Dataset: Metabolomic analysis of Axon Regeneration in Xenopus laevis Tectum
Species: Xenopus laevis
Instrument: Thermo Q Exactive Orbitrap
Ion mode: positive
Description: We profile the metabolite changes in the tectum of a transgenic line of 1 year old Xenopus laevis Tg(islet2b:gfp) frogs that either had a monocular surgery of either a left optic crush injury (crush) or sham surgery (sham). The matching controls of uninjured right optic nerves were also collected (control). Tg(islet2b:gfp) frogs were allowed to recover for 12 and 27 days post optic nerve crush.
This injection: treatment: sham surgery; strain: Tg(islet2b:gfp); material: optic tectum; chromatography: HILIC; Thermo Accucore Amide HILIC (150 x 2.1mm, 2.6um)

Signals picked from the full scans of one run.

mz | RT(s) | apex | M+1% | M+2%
86.097 | 373 | 1.6e5 | 5 | -
83.061 | 379 | 5.7e5 | 5 | -
105.110 | 379 | 5.6e5 | 5 | -
198.087 | 379 | 5.3e5 | 9 | -
102.092 | 379 | 4.0e5 | 6 | -
284.330 | 379 | 2.5e5 | 18 | -
86.097 | 379 | 2.4e5 | 5 | -
121.016 | 379 | 1.5e5 | - | -
132.077 | 379 | 1.3e5 | 4 | -
106.046 | 379 | 1.0e5 | - | -
242.050 | 379 | 1.0e5 | 9 | -
203.175 | 379 | 1.0e5 | 10 | -
102.128 | 379 | 1.0e5 | - | -
154.058 | 379 | 7.4e4 | - | -
79.990 | 388 | 1.2e5 | - | -
102.092 | 388 | 1.0e5 | - | -
74.097 | 388 | 9.9e4 | - | -
198.087 | 389 | 1.6e5 | 9 | -
113.107 | 389 | 1.4e5 | - | -
284.330 | 389 | 9.6e4 | - | -
74.097 | 392 | 1.7e5 | - | -
102.092 | 401 | 3.4e5 | 5 | -
79.990 | 401 | 3.3e5 | - | -
113.107 | 401 | 2.7e5 | 6 | -
83.061 | 401 | 2.4e5 | - | -
86.097 | 401 | 1.6e5 | - | -
102.128 | 401 | 7.8e4 | - | -
104.107 | 408 | 4.3e5 | - | -
113.107 | 415 | 1.7e5 | - | -
284.330 | 417 | 1.1e5 | - | -
203.175 | 417 | 8.4e4 | - | -
105.042 | 418 | 1.4e5 | 12 | -
79.990 | 419 | 1.2e5 | 2 | 10
83.061 | 419 | 7.3e4 | 3 | -
113.107 | 421 | 2.1e5 | 9 | -
79.990 | 425 | 1.1e5 | - | -
74.097 | 429 | 1.4e5 | 9 | -
104.107 | 430 | 6.1e5 | - | -
113.107 | 430 | 2.0e5 | - | -
284.330 | 430 | 8.3e4 | 18 | -
102.092 | 431 | 2.8e5 | 5 | -
79.990 | 431 | 1.6e5 | - | -
86.097 | 431 | 1.1e5 | - | -
83.061 | 431 | 9.1e4 | - | -
105.110 | 436 | 4.2e5 | 4 | -
102.092 | 436 | 4.1e5 | 5 | -
113.107 | 436 | 3.9e5 | 7 | -
79.990 | 436 | 2.9e5 | - | -
83.061 | 436 | 1.9e5 | - | -
86.097 | 436 | 1.4e5 | 5 | -
111.092 | 436 | 1.2e5 | 7 | -
284.330 | 436 | 1.1e5 | 19 | -
102.128 | 436 | 1.0e5 | - | -
273.166 | 436 | 7.3e4 | 17 | -
105.042 | 440 | 1.6e5 | - | -
113.107 | 443 | 2.3e5 | - | -
79.990 | 443 | 1.3e5 | - | -
83.061 | 445 | 1.1e5 | - | -
105.042 | 447 | 5.6e5 | 5 | -
105.110 | 447 | 2.9e5 | 2 | -
86.097 | 447 | 9.2e4 | - | -
102.128 | 447 | 8.8e4 | 6 | -
74.097 | 451 | 1.3e5 | - | -
79.990 | 451 | 8.6e4 | - | -
102.092 | 452 | 1.7e5 | 6 | -
105.111 | 452 | 1.4e5 | - | -
284.330 | 452 | 7.5e4 | 22 | -
102.092 | 458 | 1.8e5 | 5 | -
105.110 | 458 | 1.6e5 | 4 | -
83.061 | 458 | 8.0e4 | - | -
113.107 | 460 | 2.7e5 | 7 | -
284.330 | 460 | 9.5e4 | 20 | -
105.042 | 464 | 1.7e5 | - | -
102.092 | 471 | 1.6e5 | 10 | -
105.042 | 472 | 3.5e5 | 10 | -
74.097 | 473 | 3.6e5 | 5 | -
113.107 | 473 | 3.2e5 | 7 | -
79.990 | 473 | 1.7e5 | - | -
83.061 | 473 | 1.3e5 | - | -
102.128 | 473 | 1.1e5 | 6 | -
86.097 | 473 | 1.1e5 | 5 | -
111.092 | 473 | 1.0e5 | 7 | -
284.330 | 473 | 8.7e4 | 21 | -
83.061 | 483 | 9.5e4 | - | -
102.128 | 483 | 8.3e4 | - | -
111.092 | 483 | 7.4e4 | - | -
113.107 | 488 | 7.4e5 | 6 | -
105.110 | 488 | 4.7e5 | 4 | -
79.990 | 488 | 3.7e5 | - | -
83.061 | 488 | 3.5e5 | - | -
111.092 | 488 | 2.5e5 | 7 | -
86.097 | 488 | 1.9e5 | - | -
102.128 | 488 | 1.9e5 | - | -
273.166 | 488 | 1.4e5 | 12 | -
284.330 | 488 | 1.4e5 | 22 | -
97.076 | 488 | 1.2e5 | - | -
168.149 | 488 | 1.0e5 | 13 | -
106.046 | 488 | 8.1e4 | - | -
203.175 | 488 | 8.1e4 | 15 | -
313.197 | 488 | 8.0e4 | 14 | -
113.107 | 492 | 1.4e5 | - | -
102.092 | 497 | 1.1e5 | 6 | -
113.107 | 498 | 1.2e5 | - | -
104.107 | 502 | 4.9e5 | - | -
102.092 | 503 | 1.5e5 | 4 | -
105.110 | 503 | 9.4e4 | - | -
192.061 | 507 | 1.0e5 | 12 | -
105.110 | 512 | 1.0e5 | 4 | -
113.107 | 518 | 2.1e5 | - | -
105.111 | 520 | 1.3e5 | - | -
83.061 | 520 | 1.1e5 | - | -
105.042 | 522 | 5.7e5 | 4 | -
113.107 | 522 | 1.6e5 | - | -
79.990 | 522 | 1.1e5 | - | -
102.092 | 527 | 1.3e5 | - | -
79.990 | 528 | 1.0e5 | - | -
102.092 | 531 | 4.9e5 | 5 | 1
74.097 | 531 | 4.1e5 | 5 | -
113.107 | 531 | 4.1e5 | 6 | -
79.990 | 531 | 2.5e5 | - | -
83.061 | 531 | 2.2e5 | 4 | -
86.097 | 531 | 1.4e5 | 4 | -
102.128 | 531 | 1.3e5 | 7 | 5
192.061 | 531 | 1.2e5 | 5 | 16
284.330 | 531 | 9.5e4 | 20 | -
151.035 | 531 | 8.1e4 | 6 | 19
273.166 | 531 | 7.7e4 | 13 | -
113.107 | 541 | 2.4e5 | 6 | -
102.092 | 541 | 1.2e5 | - | -
208.039 | 541 | 8.3e4 | - | -
105.042 | 546 | 8.8e4 | - | -
102.092 | 548 | 2.4e5 | - | -
79.990 | 548 | 1.9e5 | - | -
83.061 | 548 | 1.5e5 | - | -
74.097 | 551 | 4.3e5 | 4 | -
113.107 | 551 | 4.2e5 | 7 | -
105.110 | 551 | 2.5e5 | 5 | -
208.039 | 551 | 2.5e5 | 8 | -
86.097 | 551 | 1.3e5 | - | -
102.128 | 551 | 1.1e5 | - | -
167.012 | 551 | 1.1e5 | - | -
111.092 | 551 | 1.0e5 | 6 | -
284.330 | 551 | 9.8e4 | 21 | -
104.107 | 553 | 2.2e5 | - | -
105.042 | 554 | 7.0e5 | - | -
104.107 | 558 | 2.8e5 | - | -
208.039 | 561 | 2.4e5 | - | -
167.012 | 561 | 1.2e5 | - | -
79.990 | 561 | 1.1e5 | - | -
296.970 | 561 | 8.5e4 | - | -
105.110 | 561 | 8.5e4 | - | -
208.039 | 568 | 2.1e5 | 7 | -
113.107 | 568 | 1.8e5 | 7 | -
167.012 | 568 | 9.7e4 | 7 | -
208.039 | 573 | 1.2e5 | - | -
113.107 | 573 | 1.1e5 | 8 | -
105.042 | 576 | 1.5e5 | 4 | -
113.107 | 580 | 8.5e4 | - | -
208.039 | 580 | 7.6e4 | - | -
208.039 | 585 | 2.1e5 | - | -
104.107 | 585 | 1.9e5 | - | -
113.107 | 585 | 1.8e5 | - | -
167.012 | 585 | 1.0e5 | - | -
296.970 | 585 | 7.5e4 | - | -
104.107 | 589 | 3.8e5 | - | -
113.107 | 589 | 1.6e5 | - | -
296.970 | 589 | 7.7e4 | - | -
105.042 | 590 | 2.4e5 | - | -
102.092 | 590 | 9.0e4 | - | -
83.061 | 591 | 1.3e5 | - | -
74.097 | 592 | 1.6e5 | 5 | -
79.990 | 592 | 1.2e5 | - | -
113.107 | 594 | 2.1e5 | 7 | -
102.092 | 596 | 2.8e5 | 5 | -
74.097 | 596 | 2.3e5 | 4 | -
208.039 | 596 | 2.3e5 | 8 | -
105.042 | 604 | 2.0e5 | 4 | -
102.092 | 606 | 7.5e4 | - | -
105.042 | 613 | 1.2e5 | 4 | -
104.107 | 625 | 7.3e4 | - | -
105.042 | 631 | 1.9e5 | 4 | -
102.092 | 631 | 8.4e4 | 6 | -
104.107 | 636 | 1.3e5 | - | -
74.097 | 636 | 1.2e5 | - | -
113.107 | 640 | 1.0e5 | - | -
102.091 | 640 | 9.7e4 | - | -
255.156 | 640 | 7.4e4 | 13 | -
105.042 | 647 | 1.7e5 | - | -
104.107 | 647 | 1.6e5 | - | -
104.107 | 648 | 5.3e5 | 0 | -
74.097 | 650 | 2.1e5 | 4 | -
113.107 | 650 | 1.2e5 | - | -
102.092 | 650 | 1.0e5 | - | -
273.166 | 656 | 5.2e5 | 13 | -
313.197 | 656 | 3.2e5 | 17 | 1
113.107 | 656 | 3.1e5 | 8 | -
215.125 | 656 | 2.1e5 | 9 | -
255.156 | 656 | 1.7e5 | 11 | -
284.330 | 656 | 1.1e5 | 20 | -
208.039 | 656 | 8.2e4 | - | -
102.092 | 661 | 4.9e5 | 5 | -
113.107 | 661 | 3.6e5 | - | -
215.125 | 661 | 1.5e5 | - | -
79.990 | 661 | 1.3e5 | - | -
83.061 | 661 | 1.2e5 | - | -
86.097 | 661 | 1.1e5 | - | -
111.092 | 661 | 7.4e4 | 8 | -
215.125 | 663 | 2.0e5 | - | -
313.197 | 671 | 5.7e5 | 17 | -
255.156 | 671 | 1.9e5 | 12 | -
331.208 | 671 | 1.8e5 | 17 | -
308.242 | 671 | 1.0e5 | 16 | -
208.039 | 671 | 9.6e4 | 8 | -
284.330 | 672 | 1.1e5 | 19 | -
113.107 | 673 | 4.0e5 | - | -
102.092 | 673 | 3.7e5 | 5 | -
83.061 | 673 | 1.1e5 | 6 | -
79.990 | 673 | 1.0e5 | - | -
105.110 | 673 | 8.0e4 | - | -
273.166 | 680 | 6.2e5 | 12 | -
313.197 | 680 | 3.9e5 | 17 | 1
79.990 | 680 | 2.6e5 | - | -
83.061 | 680 | 2.1e5 | - | -
105.110 | 680 | 1.8e5 | - | -
215.125 | 680 | 1.7e5 | 10 | -
255.156 | 680 | 1.7e5 | 13 | -
86.097 | 680 | 1.3e5 | - | -
284.330 | 680 | 1.2e5 | 20 | -
111.092 | 680 | 1.1e5 | 8 | -
331.208 | 680 | 9.7e4 | 20 | -
102.128 | 680 | 8.5e4 | 7 | -
208.039 | 680 | 8.4e4 | 12 | -
308.242 | 680 | 7.9e4 | 17 | -
255.156 | 687 | 1.7e5 | 13 | -
215.125 | 687 | 1.5e5 | 9 | -
105.110 | 687 | 9.8e4 | - | -
86.097 | 687 | 8.3e4 | - | -
83.061 | 691 | 1.5e5 | - | -
111.092 | 691 | 7.6e4 | - | -
104.107 | 694 | 3.7e5 | - | -
74.097 | 694 | 1.8e5 | - | -
284.330 | 696 | 6.0e5 | 20 | 2
111.092 | 696 | 5.2e5 | 7 | -
86.097 | 696 | 4.3e5 | 5 | -
255.156 | 696 | 3.7e5 | 10 | -
308.242 | 696 | 3.3e5 | 15 | -
208.039 | 696 | 3.1e5 | 7 | -
79.990 | 696 | 3.1e5 | - | -
97.076 | 696 | 3.0e5 | - | -
95.061 | 696 | 2.6e5 | - | -
75.100 | 696 | 2.5e5 | - | -
331.208 | 696 | 2.4e5 | 15 | -
144.982 | 696 | 2.1e5 | - | -
215.125 | 696 | 1.6e5 | 10 | -
106.046 | 696 | 1.6e5 | - | -
167.012 | 696 | 1.5e5 | - | -
181.988 | 696 | 1.3e5 | - | -
100.112 | 696 | 1.2e5 | - | -
125.107 | 696 | 1.2e5 | 8 | -
217.104 | 696 | 1.2e5 | 9 | -
203.175 | 696 | 1.1e5 | 14 | -
146.980 | 696 | 1.1e5 | - | -
90.092 | 696 | 1.0e5 | - | -
336.273 | 696 | 9.6e4 | 18 | -
88.112 | 696 | 9.6e4 | - | -
81.045 | 696 | 9.5e4 | - | -
268.211 | 696 | 9.4e4 | 11 | -
85.076 | 696 | 9.2e4 | - | -
74.072 | 696 | 9.2e4 | - | -
196.206 | 696 | 8.9e4 | 15 | -
341.265 | 696 | 8.8e4 | 15 | -
223.014 | 696 | 8.5e4 | - | -
119.118 | 696 | 7.6e4 | - | -
251.185 | 696 | 7.4e4 | 11 | -
113.107 | 702 | 2.3e5 | - | -
104.107 | 703 | 3.7e5 | 3 | -
167.154 | 704 | 1.1e5 | - | -
144.982 | 707 | 1.4e5 | - | -
273.166 | 708 | 5.4e5 | 13 | -
284.330 | 708 | 4.8e5 | 20 | 2
83.061 | 708 | 4.4e5 | 4 | -
86.097 | 708 | 3.3e5 | 4 | -
111.092 | 708 | 3.3e5 | 6 | -
105.111 | 708 | 3.3e5 | 4 | -
313.198 | 708 | 3.2e5 | 16 | -
79.990 | 708 | 2.5e5 | - | -
102.128 | 708 | 2.1e5 | 5 | -
97.076 | 708 | 1.7e5 | 5 | -
255.156 | 708 | 1.6e5 | 13 | -
308.242 | 708 | 1.5e5 | 17 | -
215.125 | 708 | 1.4e5 | 10 | -
196.205 | 708 | 1.3e5 | 13 | -
203.175 | 708 | 1.2e5 | 10 | -
125.107 | 708 | 1.1e5 | 6 | -
217.104 | 708 | 9.4e4 | - | -
182.190 | 708 | 9.2e4 | 12 | -
88.112 | 708 | 9.2e4 | - | -
75.100 | 708 | 9.0e4 | - | -
100.112 | 708 | 8.9e4 | 6 | -
95.061 | 708 | 8.2e4 | - | -
103.095 | 708 | 8.2e4 | - | -
208.039 | 708 | 7.8e4 | - | -
331.208 | 708 | 7.4e4 | 16 | -
332.330 | 708 | 7.2e4 | - | -
113.107 | 713 | 1.3e5 | - | -
215.125 | 714 | 1.0e5 | - | -
255.156 | 714 | 8.0e4 | - | -
83.061 | 717 | 1.9e5 | 4 | -
86.097 | 717 | 1.3e5 | 6 | -
285.334 | 717 | 1.0e5 | 9 | -
144.982 | 718 | 2.1e5 | - | -
74.097 | 720 | 5.1e5 | 7 | -
279.092 | 723 | 2.6e5 | 19 | -
273.166 | 723 | 2.5e5 | 12 | -
146.980 | 723 | 2.0e5 | 4 | -
203.175 | 723 | 1.5e5 | 10 | -
298.309 | 723 | 1.4e5 | 21 | -
352.181 | 723 | 1.2e5 | 21 | -
282.315 | 723 | 1.1e5 | 20 | -
332.330 | 723 | 1.1e5 | 25 | -
324.150 | 723 | 1.0e5 | 20 | -
215.125 | 723 | 8.1e4 | - | -
300.325 | 723 | 7.8e4 | 21 | -
304.299 | 723 | 7.8e4 | 26 | -
256.299 | 723 | 7.3e4 | 16 | -
144.982 | 728 | 5.5e5 | 4 | 42
74.097 | 728 | 4.1e5 | - | -
279.093 | 728 | 3.0e5 | 18 | -
102.091 | 728 | 2.3e5 | - | -
298.310 | 728 | 2.2e5 | 21 | -
332.330 | 728 | 1.9e5 | - | -
167.154 | 728 | 1.8e5 | 11 | -
282.315 | 728 | 1.6e5 | 22 | -
352.181 | 728 | 1.4e5 | 23 | -
324.150 | 728 | 1.3e5 | 21 | -
304.299 | 728 | 1.3e5 | 23 | -
300.325 | 728 | 1.3e5 | 18 | -
256.299 | 728 | 1.2e5 | 17 | -
146.117 | 728 | 1.1e5 | 9 | -
79.990 | 730 | 1.5e5 | - | -
86.097 | 733 | 6.6e5 | 6 | -
83.061 | 733 | 5.8e5 | 6 | -
102.128 | 733 | 4.8e5 | 6 | -
273.166 | 733 | 4.5e5 | 14 | -
79.990 | 733 | 3.5e5 | - | -
313.197 | 733 | 2.5e5 | 15 | -
111.092 | 733 | 2.1e5 | 6 | -
88.112 | 733 | 2.0e5 | - | -
203.175 | 733 | 1.6e5 | 13 | -
75.100 | 733 | 1.3e5 | - | -
308.242 | 733 | 1.3e5 | 19 | -
95.061 | 733 | 1.3e5 | - | -
255.156 | 733 | 1.2e5 | 15 | -
97.076 | 733 | 1.1e5 | - | -
208.039 | 733 | 9.7e4 | - | -
100.112 | 733 | 8.7e4 | 7 | -
256.299 | 733 | 8.5e4 | - | -
336.273 | 733 | 8.5e4 | 18 | -
196.205 | 733 | 8.1e4 | 11 | -
217.104 | 733 | 7.5e4 | 7 | -
81.045 | 733 | 7.5e4 | - | -
102.091 | 734 | 7.0e5 | 14 | -
215.125 | 734 | 1.0e5 | 11 | -
118.123 | 734 | 7.4e4 | 5 | 6
102.091 | 743 | 5.0e5 | - | -
105.110 | 743 | 2.2e5 | 4 | -
86.097 | 743 | 1.8e5 | 6 | -
83.061 | 743 | 1.7e5 | 4 | -
79.990 | 743 | 1.4e5 | - | -
113.107 | 745 | 2.6e5 | - | -
86.097 | 749 | 4.1e5 | - | -
273.166 | 750 | 5.1e5 | 13 | -
167.154 | 750 | 3.8e5 | 12 | 4
298.310 | 750 | 3.6e5 | 23 | -
332.330 | 750 | 3.4e5 | 25 | -
144.982 | 750 | 3.2e5 | 5 | 47
282.315 | 750 | 3.0e5 | 21 | -
279.092 | 750 | 2.7e5 | 16 | -
203.175 | 750 | 2.7e5 | 10 | -
313.198 | 750 | 2.4e5 | 15 | -
304.299 | 750 | 2.2e5 | 22 | -
146.117 | 750 | 1.9e5 | 8 | 4
300.325 | 750 | 1.8e5 | 22 | -
256.299 | 750 | 1.8e5 | 18 | -
352.181 | 750 | 1.7e5 | 24 | -
308.242 | 750 | 1.5e5 | 18 | -
215.125 | 750 | 1.5e5 | - | -
217.104 | 750 | 1.3e5 | 7 | -
118.123 | 750 | 1.3e5 | 8 | -
255.156 | 750 | 1.3e5 | - | -
296.242 | 750 | 1.1e5 | - | -
324.150 | 750 | 1.1e5 | 24 | -
119.118 | 750 | 1.0e5 | - | -
360.361 | 750 | 9.9e4 | 26 | -
196.206 | 750 | 9.3e4 | - | -
336.273 | 750 | 9.2e4 | - | -
263.088 | 750 | 9.0e4 | - | -
116.107 | 750 | 8.8e4 | - | -
250.201 | 750 | 8.6e4 | 15 | -
296.294 | 750 | 8.5e4 | 22 | -
